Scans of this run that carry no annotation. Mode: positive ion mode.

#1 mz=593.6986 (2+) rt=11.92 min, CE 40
611.8949 = 591 | 593.6983 = 256 | 575.5015 = 299 | 250.9408 = 578 |
232.9280 = 1000 | 216.4568 = 991 | 214.9185 = 438 | 186.9232 = 320 |
158.9283 = 392 | 84.9600 = 235

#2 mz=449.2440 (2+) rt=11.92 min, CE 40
354.8972 = 451 | 336.8871 = 786 | 318.8767 = 213 | 232.9282 = 412 |
224.9394 = 460 | 214.1107 = 187 | 206.9290 = 1000 | 188.9185 = 879 |
160.9235 = 477 | 84.9603 = 169

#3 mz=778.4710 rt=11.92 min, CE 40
778.4621 = 620 | 473.1989 = 1000 | 455.1858 = 411 | 319.1949 = 314 |
300.9664 = 431 | 228.9786 = 338 | 210.9685 = 460 | 172.9531 = 364 |
154.9421 = 837 | 136.9310 = 745

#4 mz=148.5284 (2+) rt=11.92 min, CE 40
84.9602 = 1000 | 62.4646 = 75

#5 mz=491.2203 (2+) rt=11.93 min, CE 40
468.7195 = 341 | 468.2169 = 912 | 380.8963 = 296 | 362.8861 = 427 |
319.1941 = 239 | 250.9384 = 391 | 232.9282 = 1000 | 214.9174 = 448 |
186.9228 = 262 | 158.9278 = 330

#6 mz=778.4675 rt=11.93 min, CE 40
778.4594 = 459 | 473.1969 = 856 | 455.1880 = 384 | 319.1951 = 338 |
228.9789 = 210 | 215.0979 = 1000 | 210.9685 = 437 | 172.9519 = 407 |
154.9413 = 649 | 136.9310 = 617

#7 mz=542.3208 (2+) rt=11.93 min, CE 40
542.3223 = 813 | 492.8437 = 203 | 483.2489 = 649 | 474.8309 = 273 |
250.9398 = 195 | 232.9283 = 625 | 214.9179 = 307 | 146.9816 = 283 |
104.1074 = 1000 | 86.0969 = 268

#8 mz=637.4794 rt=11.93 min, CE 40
637.4803 = 1000 | 474.8321 = 94 | 443.7148 = 76 | 300.9748 = 159 |
300.9407 = 82 | 292.7018 = 70 | 232.9280 = 191 | 218.0369 = 530 |
214.9177 = 79 | 154.9414 = 73

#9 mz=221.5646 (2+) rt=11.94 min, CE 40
224.9395 = 286 | 214.2293 = 93 | 206.9290 = 444 | 188.9184 = 159 |
178.9343 = 181 | 160.9236 = 323 | 132.9286 = 263 | 90.9771 = 301 |
84.9602 = 269 | 58.0659 = 1000

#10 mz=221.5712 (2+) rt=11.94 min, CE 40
224.9394 = 332 | 206.9290 = 482 | 192.9113 = 82 | 188.9184 = 175 |
178.9342 = 218 | 160.9235 = 349 | 132.9286 = 275 | 90.9771 = 340 |
84.9603 = 264 | 58.0659 = 1000

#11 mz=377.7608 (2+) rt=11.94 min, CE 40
377.7609 = 1000 | 250.9383 = 135 | 233.9317 = 205 | 232.9284 = 339 |
214.9177 = 121 | 186.9232 = 104 | 158.9279 = 189 | 98.9758 = 88 |
84.9603 = 136 | 56.9655 = 90

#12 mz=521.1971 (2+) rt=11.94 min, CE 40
507.7014 = 374 | 507.1985 = 1000 | 498.6974 = 149 | 498.1931 = 290 |
319.1945 = 213 | 300.9872 = 166 | 300.9439 = 222 | 232.9280 = 247 |
184.0739 = 283 | 84.9601 = 163

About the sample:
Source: Triticum aestivum
Acquired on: Thermo Q Exactive HF-X Orbitrap
Extract: 80% methanol
Method: positive polarity, C18
Material: grain
Strain: Zhoumai 22
Run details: cultivar: ZM22; chromatography: Reversed phase; Thermo Hypersil GOLD C18 (100 x 2.1mm, 1.9um)
Study: Comparative untargeted metabolomics analysis the wheat grains in cultivars zhengmai 7698 and zhoumai 22
